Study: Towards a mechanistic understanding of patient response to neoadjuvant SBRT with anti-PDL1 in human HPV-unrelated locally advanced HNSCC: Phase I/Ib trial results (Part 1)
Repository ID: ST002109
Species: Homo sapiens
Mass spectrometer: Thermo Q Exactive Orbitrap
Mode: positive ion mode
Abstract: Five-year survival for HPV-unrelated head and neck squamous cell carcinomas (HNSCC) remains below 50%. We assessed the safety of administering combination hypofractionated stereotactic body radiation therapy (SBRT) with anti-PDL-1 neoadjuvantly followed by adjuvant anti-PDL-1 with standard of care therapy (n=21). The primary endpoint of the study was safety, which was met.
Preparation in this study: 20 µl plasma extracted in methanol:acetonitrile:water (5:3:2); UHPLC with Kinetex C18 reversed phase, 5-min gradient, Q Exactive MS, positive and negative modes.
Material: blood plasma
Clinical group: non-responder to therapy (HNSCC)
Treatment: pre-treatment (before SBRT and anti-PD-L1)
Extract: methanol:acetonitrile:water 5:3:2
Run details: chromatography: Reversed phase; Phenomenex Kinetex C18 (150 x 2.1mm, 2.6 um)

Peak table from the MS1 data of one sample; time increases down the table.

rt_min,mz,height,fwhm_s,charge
1.15,82.014,2.6e4,20,-
1.15,482.153,2.5e4,6,-
1.15,91.055,2.4e4,14,-
1.15,197.992,2.4e4,6,-
1.15,163.112,2.2e4,3,-
1.16,103.055,4.1e4,14,-
1.16,199.107,3.2e4,21,-
1.16,113.108,2.8e4,18,-
1.16,190.086,2.4e4,13,-
1.16,158.986,2.4e4,16,-
1.16,241.179,2.2e4,3,-
1.16,141.102,2.1e4,2,-
1.16,109.023,2.1e4,4,-
1.16,188.092,2.1e4,5,-
1.16,202.107,2.0e4,3,-
1.17,130.008,2.4e5,48,-
1.17,139.988,7.8e4,56,-
1.17,102.013,5.4e4,45,-
1.17,141.051,4.5e4,43,-
1.17,185.023,4.1e4,38,-
1.17,391.108,3.8e4,60,-
1.17,198.992,3.4e4,61,-
1.17,190.107,3.2e4,12,-
1.17,250.038,2.6e4,16,-
1.17,171.034,1.1e5,44,-
1.17,192.065,5.9e4,17,-
1.17,70.030,4.8e4,8,-
1.17,194.081,3.0e4,47,-
1.17,374.097,3.0e4,14,-
1.17,174.128,2.6e4,9,-
1.17,121.065,2.6e4,6,-
1.17,150.055,2.4e4,19,-
1.17,150.091,2.1e4,9,-
1.18,172.169,2.2e4,5,-
1.20,145.035,1.5e5,46,-
1.20,131.974,9.4e4,51,-
1.20,131.049,6.9e4,15,-
1.20,126.972,6.3e4,55,-
1.20,140.082,3.9e4,55,-
1.20,391.284,3.8e4,40,-
1.20,103.087,3.3e4,24,-
1.20,297.242,3.3e4,51,-
1.21,121.084,3.0e5,16,-
1.21,120.024,2.5e5,47,-
1.21,82.538,2.3e5,53,-
1.21,209.092,1.9e5,18,1
1.21,99.056,1.3e5,67,-
1.21,115.964,6.7e4,49,-
1.21,118.065,6.1e4,22,-
1.21,174.034,4.4e4,46,-
1.21,166.050,2.9e4,35,-
1.21,536.165,2.8e4,4,-
1.21,90.508,2.6e4,2,-
1.21,193.122,2.0e4,2,-
1.21,130.017,1.9e4,3,-
1.21,539.145,1.8e4,4,-
1.22,129.055,1.2e5,3,-
1.22,357.066,2.4e4,2,-
1.22,224.128,2.3e4,7,-
1.23,76.076,2.4e4,3,-
1.24,92.523,2.3e4,4,-
1.24,130.077,2.1e4,4,-
1.24,185.081,2.0e4,4,-
1.25,85.077,2.9e5,42,-
1.25,101.080,2.4e5,19,-
1.25,129.055,1.4e5,2,-
1.25,176.013,1.4e5,48,-
1.25,102.536,1.2e5,16,-
1.25,87.092,1.2e5,11,-
1.25,98.072,7.0e4,48,-
1.25,126.103,6.4e4,31,-
1.25,100.033,4.1e4,50,-
1.25,100.510,3.1e4,17,-
1.25,110.522,3.0e4,16,-
1.25,90.977,2.7e4,9,-
1.25,97.065,2.5e4,12,-
1.25,269.247,2.5e4,26,-
1.25,168.102,2.5e4,25,-
1.25,117.074,2.3e4,6,-
1.25,154.123,2.2e4,15,-
1.25,227.164,2.1e4,6,-
1.25,134.060,2.0e4,3,-
1.25,133.097,2.0e4,4,-
1.26,147.056,8.0e4,66,-
1.26,121.065,2.5e4,4,-
1.26,151.087,2.5e4,2,-
1.26,168.055,2.3e4,3,-
1.28,129.055,1.1e5,2,-
1.28,89.072,2.7e4,24,-
1.29,81.034,1.8e4,3,-
1.30,79.019,2.4e5,48,-
1.30,75.056,2.1e5,65,-
1.30,73.029,2.5e4,16,-
1.30,90.508,1.9e4,4,-
1.31,98.513,1.9e5,54,-
1.31,167.055,1.9e5,61,-
1.31,227.200,5.9e4,64,-
1.31,157.122,4.5e4,65,-
1.31,122.071,4.4e4,61,-
1.31,83.537,4.0e4,35,-
1.31,83.038,3.9e4,45,-
1.31,188.092,2.6e4,5,-
1.31,165.091,2.6e4,11,-
1.31,215.164,2.5e4,3,-
1.31,221.117,2.4e4,16,-
1.31,290.159,2.3e4,7,-
1.31,253.216,2.3e4,6,-
1.31,200.201,2.2e4,11,-
1.31,186.112,2.1e4,3,-
1.31,172.169,2.0e4,4,-
1.31,193.122,2.2e4,4,-
1.31,115.029,1.9e4,3,-
1.31,80.027,1.8e4,3,-
1.32,129.055,1.2e5,3,-
1.33,80.025,2.8e4,14,-
1.33,658.224,2.5e4,20,-
1.33,88.024,2.1e5,50,-
1.33,76.076,2.2e4,4,-
1.34,173.117,4.0e4,60,-
1.34,127.058,2.8e4,32,-
1.34,200.128,2.1e4,4,-
1.34,112.067,1.8e4,4,-
1.35,263.149,2.8e4,10,-
1.35,520.139,2.6e4,23,-
1.35,315.092,5.9e4,57,-
1.35,162.007,3.3e4,41,-
1.35,211.169,2.6e4,20,-
1.35,482.153,2.4e4,12,-
1.35,113.108,2.2e4,4,-
1.35,82.015,2.2e4,3,-
1.35,227.022,2.2e4,4,-
1.35,117.103,2.2e4,7,-
1.36,133.050,1.9e4,4,-
1.38,109.065,2.2e4,11,-
1.39,99.513,7.1e4,50,-
1.39,122.019,5.7e4,48,-
1.39,120.981,3.7e4,46,-
1.39,374.097,2.7e4,20,-
1.39,150.091,2.2e4,6,-
1.39,232.980,1.9e4,2,-
1.39,148.977,1.6e5,47,-
1.39,159.969,9.9e4,49,-
1.39,159.065,2.8e4,14,-
1.39,181.988,2.3e4,3,-
1.39,133.101,2.0e4,6,-
1.40,122.058,7.1e4,18,-
1.40,115.029,2.2e4,2,-
1.40,105.091,1.9e4,2,-
1.41,145.133,2.9e4,14,-
1.41,202.107,1.9e4,7,-
1.41,76.077,1.9e4,5,-
1.42,156.984,2.6e4,9,-
1.42,142.123,2.3e4,3,-
1.42,113.108,2.2e4,6,-
1.43,411.093,2.4e4,23,-
1.43,241.179,2.2e4,4,-
1.43,594.158,2.1e4,5,-
1.44,465.127,6.1e4,59,-
1.44,612.162,3.3e4,56,-
1.44,166.943,3.1e4,30,-
1.44,406.138,2.8e4,8,-
1.44,359.028,2.6e4,12,-
1.44,196.097,2.5e4,16,-
1.44,141.102,2.1e4,11,-
1.44,163.112,2.1e4,6,-
1.44,118.035,2.0e4,3,-
1.45,117.066,4.4e4,63,-
1.45,117.055,9.2e4,66,-
1.45,220.118,4.2e4,14,-
1.45,203.052,3.0e4,19,-
1.45,101.035,2.7e4,42,-
1.45,190.107,2.5e4,10,-
1.45,159.102,2.3e4,12,-
1.45,117.074,2.3e4,8,-
1.45,80.025,2.3e4,4,-
1.46,390.111,7.0e4,34,-
1.46,102.971,5.6e4,49,-
1.46,482.154,2.8e4,15,-
1.46,209.153,2.7e4,12,-
1.46,137.071,2.7e4,18,-
1.46,357.066,2.6e4,10,-
1.46,179.107,2.4e4,6,-
1.46,200.128,2.4e4,2,-
1.46,113.096,2.3e4,18,-
1.46,125.024,2.3e4,6,-
1.46,199.108,2.2e4,6,-
1.46,200.092,2.2e4,6,-
1.46,595.135,2.0e4,4,-
1.47,150.077,3.0e4,50,-
1.47,138.986,2.5e4,18,-
1.47,193.122,1.9e4,6,-
1.47,150.014,6.9e4,48,-
1.47,178.086,2.8e4,5,-
1.47,133.101,2.2e4,5,-
1.47,90.508,2.0e4,2,-
1.47,82.015,2.0e4,4,-
1.47,172.169,1.8e4,5,-
1.48,658.224,2.2e4,2,-
1.48,181.988,2.2e4,4,-
1.49,227.164,2.8e4,15,-
